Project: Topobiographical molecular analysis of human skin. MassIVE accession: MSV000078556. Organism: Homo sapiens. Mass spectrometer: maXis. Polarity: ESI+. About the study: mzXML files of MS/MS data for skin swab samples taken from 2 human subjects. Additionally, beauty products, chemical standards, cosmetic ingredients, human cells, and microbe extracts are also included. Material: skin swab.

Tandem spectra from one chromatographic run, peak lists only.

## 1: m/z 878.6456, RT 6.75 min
m/z                   Relative intensity
===========================================
133.086               50
249.086               33
271.269               31
276.173               33
283.271               34
680.390               34
859.582               37
861.624               117
862.625               63
878.638               999

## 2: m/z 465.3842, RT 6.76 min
m/z                   Relative intensity
===========================================
133.087               641
177.112               315
183.211               110
221.137               108
227.238               167
239.151               199
283.175               999
284.173               118
285.178               159
465.378               283

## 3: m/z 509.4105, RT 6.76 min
m/z                   Relative intensity
===========================================
133.086               619
177.113               543
183.211               222
221.138               293
271.264               135
283.179               131
327.202               999
328.208               151
449.795               135
509.405               555

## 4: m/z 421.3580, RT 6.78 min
m/z                   Relative intensity
===========================================
129.014               153
133.085               418
157.013               108
177.111               343
195.122               144
239.148               999
240.156               121
259.150               274
271.259               176
329.161               189

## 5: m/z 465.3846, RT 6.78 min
m/z                   Relative intensity
===========================================
133.087               724
177.114               356
183.206               147
195.121               178
221.134               147
271.259               132
283.175               999
284.174               155
421.356               228
444.203               139

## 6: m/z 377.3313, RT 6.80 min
m/z                   Relative intensity
===========================================
107.072               63
113.134               118
116.967               76
133.085               526
134.087               63
151.099               113
177.112               250
195.123               999
196.127               418
304.045               74

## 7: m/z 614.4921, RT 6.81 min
m/z                   Relative intensity
===========================================
133.086               63
177.111               70
221.139               67
315.285               34
415.252               160
416.259               45
597.456               436
598.461               114
599.467               37
614.484               999

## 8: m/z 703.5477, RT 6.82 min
m/z                   Relative intensity
===========================================
133.088               82
177.110               73
221.139               69
309.191               65
315.297               71
365.129               238
503.313               121
685.511               462
686.513               153
703.539               999

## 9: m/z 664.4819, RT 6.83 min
m/z                   Relative intensity
===========================================
131.072               460
143.083               599
325.204               899
354.172               500
365.131               539
393.230               460
644.505               480
660.530               639
661.476               619
661.525               999

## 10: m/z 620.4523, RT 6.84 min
m/z                   Relative intensity
===========================================
98.111                610
107.082               610
114.068               610
229.093               638
264.242               610
270.847               999
281.249               610
394.304               777
565.101               694
617.486               694

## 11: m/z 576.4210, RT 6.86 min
m/z                   Relative intensity
===========================================
217.859               49
221.143               58
235.129               51
249.136               58
283.189               53
321.854               53
365.142               60
440.819               53
495.227               76
576.415               999

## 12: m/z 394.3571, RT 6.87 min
m/z                   Relative intensity
===========================================
127.151               24
133.086               114
134.089               24
151.095               42
177.111               90
183.212               33
195.123               999
196.126               111
377.323               247
378.330               43

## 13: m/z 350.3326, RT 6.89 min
m/z                   Relative intensity
===========================================
89.058                26
119.087               28
127.151               46
133.086               112
151.097               999
152.100               75
303.228               27
333.202               28
333.298               170
334.298               27

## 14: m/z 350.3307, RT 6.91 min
m/z                   Relative intensity
===========================================
97.108                32
111.954               32
127.150               58
133.086               78
151.096               999
152.099               144
180.009               33
333.299               207
334.304               67
335.278               31

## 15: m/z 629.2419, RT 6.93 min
m/z                   Relative intensity
===========================================
173.148               65
255.233               97
284.227               65
338.104               120
355.284               74
358.074               65
365.136               65
396.720               68
546.269               83
629.236               999

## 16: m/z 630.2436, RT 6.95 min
m/z                   Relative intensity
===========================================
105.032               628
130.961               300
148.949               357
219.114               300
261.114               713
337.100               328
578.379               314
619.940               314
627.286               314
630.235               999

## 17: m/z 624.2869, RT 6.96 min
m/z                   Relative intensity
===========================================
105.035               384
163.075               999
164.078               83
221.119               168
222.124               78
366.151               67
369.128               134
370.132               87
427.185               170
621.453               78

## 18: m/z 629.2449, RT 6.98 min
m/z                   Relative intensity
===========================================
107.088               46
124.080               50
164.077               44
193.082               44
197.120               42
261.109               61
365.146               48
454.927               50
513.370               61
629.236               999

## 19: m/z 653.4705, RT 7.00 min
m/z                   Relative intensity
===========================================
133.087               112
337.105               608
338.109               167
365.131               128
570.462               140
575.405               92
644.950               95
645.445               148
651.312               98
653.464               999

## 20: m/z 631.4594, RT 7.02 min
m/z                   Relative intensity
===========================================
261.113               129
262.116               72
337.102               83
409.126               169
411.138               70
507.200               129
513.374               108
622.929               88
629.236               674
631.453               999

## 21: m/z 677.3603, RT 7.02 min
m/z                   Relative intensity
===========================================
195.062               295
232.124               257
284.114               304
337.101               485
365.135               970
557.401               999
558.406               352
559.409               266
574.393               276
597.392               333

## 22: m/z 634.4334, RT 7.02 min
m/z                   Relative intensity
===========================================
133.086               586
144.078               362
266.175               207
553.427               362
554.421               396
631.252               319
631.449               620
631.953               723
632.452               327
634.434               999

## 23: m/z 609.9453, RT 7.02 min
m/z                   Relative intensity
===========================================
111.081               148
133.087               301
163.077               206
177.114               185
178.118               217
377.200               169
526.433               201
531.390               766
532.386               280
609.940               999

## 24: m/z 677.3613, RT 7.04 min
m/z                   Relative intensity
===========================================
164.107               62
239.087               102
337.102               245
338.100               73
365.136               416
366.142               118
557.405               162
558.403               120
675.469               138
677.352               999

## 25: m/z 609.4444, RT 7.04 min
m/z                   Relative intensity
===========================================
124.084               107
133.084               163
163.073               147
531.390               235
532.391               127
533.636               107
560.879               135
561.388               115
601.416               271
609.440               999

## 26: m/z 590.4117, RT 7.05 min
m/z                   Relative intensity
===========================================
133.086               201
177.116               108
337.105               181
423.228               116
578.913               166
579.399               204
579.474               112
587.427               814
587.926               999
588.431               347

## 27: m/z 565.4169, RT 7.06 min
m/z                   Relative intensity
===========================================
133.088               94
329.302               44
333.189               45
458.784               53
556.896               169
557.395               182
559.372               111
559.879               81
563.357               59
565.411               999

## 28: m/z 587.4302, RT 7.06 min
m/z                   Relative intensity
===========================================
133.089               131
144.074               76
261.103               93
365.125               82
377.213               67
541.357               111
578.905               79
579.430               111
581.404               82
587.422               999

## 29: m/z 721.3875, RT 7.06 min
m/z                   Relative intensity
===========================================
131.008               182
199.121               206
283.162               206
381.107               246
472.704               206
557.396               190
601.426               999
602.419               230
614.830               182
641.482               230

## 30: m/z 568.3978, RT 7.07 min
m/z                   Relative intensity
===========================================
378.198               146
556.895               404
557.393               281
557.892               146
558.403               164
559.374               142
565.409               999
565.910               725
566.411               532
568.391               718

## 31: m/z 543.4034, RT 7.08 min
m/z                   Relative intensity
===========================================
133.085               103
219.120               55
289.155               50
428.765               54
492.874               52
534.882               213
535.381               243
535.890               135
538.366               66
543.399               999

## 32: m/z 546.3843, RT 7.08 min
m/z                   Relative intensity
===========================================
177.109               153
494.845               153
534.894               206
535.384               371
537.363               298
537.864               232
538.359               153
543.400               999
543.899               875
544.403               469

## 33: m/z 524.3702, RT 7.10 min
m/z                   Relative intensity
===========================================
133.084               269
512.868               471
513.372               318
513.874               267
515.348               565
515.851               261
521.383               966
521.885               999
522.386               380
524.363               856

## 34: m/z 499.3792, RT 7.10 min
m/z                   Relative intensity
===========================================
133.085               235
377.209               95
393.248               100
490.857               628
491.359               536
491.863               135
492.370               118
493.331               423
493.837               175
499.373               999

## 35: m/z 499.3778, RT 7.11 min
m/z                   Relative intensity
===========================================
133.086               75
177.111               64
392.749               48
490.859               548
491.358               330
491.863               95
493.337               230
493.837               142
494.335               47
499.371               999

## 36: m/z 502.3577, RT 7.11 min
m/z                   Relative intensity
===========================================
265.164               158
490.858               537
491.358               615
491.855               242
493.333               598
493.831               220
499.375               999
499.872               796
500.378               246
502.353               652

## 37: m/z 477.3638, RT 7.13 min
m/z                   Relative intensity
===========================================
133.087               125
370.737               72
371.237               73
468.846               999
469.349               386
469.847               253
470.348               110
471.325               410
471.823               260
477.359               746

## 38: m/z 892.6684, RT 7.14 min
m/z                   Relative intensity
===========================================
133.084               50
220.110               30
221.126               30
456.701               28
513.340               26
555.337               28
875.608               33
876.630               61
877.623               40
892.658               999

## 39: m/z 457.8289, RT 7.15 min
m/z                   Relative intensity
===========================================
340.208               270
446.834               999
447.333               475
447.834               336
448.332               179
449.310               769
449.811               751
450.313               221
455.345               519
455.844               357

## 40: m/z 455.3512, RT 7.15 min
m/z                   Relative intensity
===========================================
333.190               100
340.207               95
348.721               149
351.202               98
446.832               999
447.333               636
447.836               197
449.308               484
449.812               175
455.345               367

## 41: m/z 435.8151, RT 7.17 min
m/z                   Relative intensity
===========================================
133.085               188
221.137               202
329.188               390
399.325               183
424.815               295
425.316               281
425.813               191
427.297               999
427.802               486
435.810               467

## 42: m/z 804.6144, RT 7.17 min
m/z                   Relative intensity
===========================================
133.085               32
261.115               32
285.279               35
286.296               34
337.100               57
680.141               34
787.579               225
788.570               130
789.581               48
804.606               999

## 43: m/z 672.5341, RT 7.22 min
m/z                   Relative intensity
===========================================
146.095               85
177.113               180
191.029               85
287.171               105
459.281               135
460.277               112
629.265               91
655.498               200
656.500               115
672.526               999

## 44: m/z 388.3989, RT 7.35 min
m/z                   Relative intensity
===========================================
113.131               434
133.088               500
135.100               434
149.017               500
177.116               477
195.129               999
241.260               434
290.307               456
303.287               456
368.399               477

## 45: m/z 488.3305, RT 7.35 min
m/z                   Relative intensity
===========================================
133.090               83
187.150               93
195.126               266
221.128               83
283.258               75
339.289               79
391.340               999
392.346               295
408.361               90
427.167               83

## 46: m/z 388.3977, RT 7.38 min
m/z                   Relative intensity
===========================================
113.133               409
133.087               884
141.166               671
151.098               426
177.113               590
195.123               999
197.224               360
283.899               426
285.270               360
371.228               360

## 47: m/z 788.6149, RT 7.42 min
m/z                   Relative intensity
===========================================
108.088               83
115.113               98
138.092               89
173.152               104
184.074               92
231.195               104
289.239               138
601.513               116
602.499               107
788.610               999

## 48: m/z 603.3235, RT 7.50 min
m/z                   Relative intensity
===========================================
117.096               742
151.033               656
261.105               628
330.081               571
365.134               828
451.883               742
523.349               713
523.426               999
589.351               656
601.035               685

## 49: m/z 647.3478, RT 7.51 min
m/z                   Relative intensity
===========================================
124.080               86
206.128               73
214.139               76
266.110               82
337.108               146
365.136               79
527.388               79
528.402               168
530.412               79
647.342               999

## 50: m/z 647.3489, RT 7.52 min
m/z                   Relative intensity
===========================================
117.087               245
142.937               284
154.078               235
173.153               245
175.137               235
195.060               294
239.084               519
337.108               882
527.388               999
528.392               402

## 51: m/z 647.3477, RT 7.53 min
m/z                   Relative intensity
===========================================
117.093               73
175.133               90
239.083               94
265.105               75
291.364               56
337.103               121
527.388               399
528.396               61
543.400               65
647.339               999

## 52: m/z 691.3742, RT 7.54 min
m/z                   Relative intensity
===========================================
142.945               79
239.091               97
267.104               71
365.140               194
372.248               73
571.419               241
572.424               162
587.395               79
689.501               97
691.367               999

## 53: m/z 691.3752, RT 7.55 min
m/z                   Relative intensity
===========================================
133.087               209
239.086               283
309.124               157
365.133               377
391.282               162
571.420               999
572.416               283
573.420               225
688.533               204
689.489               455

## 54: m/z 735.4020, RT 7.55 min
m/z                   Relative intensity
===========================================
196.101               90
285.307               108
353.155               84
615.444               313
616.446               143
634.463               115
656.525               84
731.569               101
733.477               87
735.391               999

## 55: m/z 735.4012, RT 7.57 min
m/z                   Relative intensity
===========================================
221.134               34
239.087               53
283.119               31
365.135               41
615.445               314
616.449               133
633.454               33
634.460               46
647.357               59
735.395               999

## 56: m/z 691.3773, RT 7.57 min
m/z                   Relative intensity
===========================================
133.084               266
208.145               250
289.159               266
363.785               316
365.137               366
571.417               999
572.427               599
611.489               308
687.516               266
689.489               558

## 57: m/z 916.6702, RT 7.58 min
m/z                   Relative intensity
===========================================
254.968               285
309.279               655
310.283               529
321.929               470
341.932               302
453.958               285
563.966               361
565.956               613
677.985               588
789.992               999

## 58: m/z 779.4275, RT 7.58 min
m/z                   Relative intensity
===========================================
151.112               92
239.086               123
659.470               376
660.475               120
677.491               120
691.356               103
699.524               113
700.531               127
710.987               86
779.419               999

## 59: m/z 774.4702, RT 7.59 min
m/z                   Relative intensity
===========================================
184.070               66
254.284               66
261.107               66
355.284               87
373.204               60
659.475               182
677.481               999
678.481               380
679.485               132
768.986               63

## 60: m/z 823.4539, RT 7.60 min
m/z                   Relative intensity
===========================================
149.017               89
232.181               100
240.094               82
309.281               172
703.493               409
704.505               251
721.512               110
722.510               182
723.517               137
823.446               999
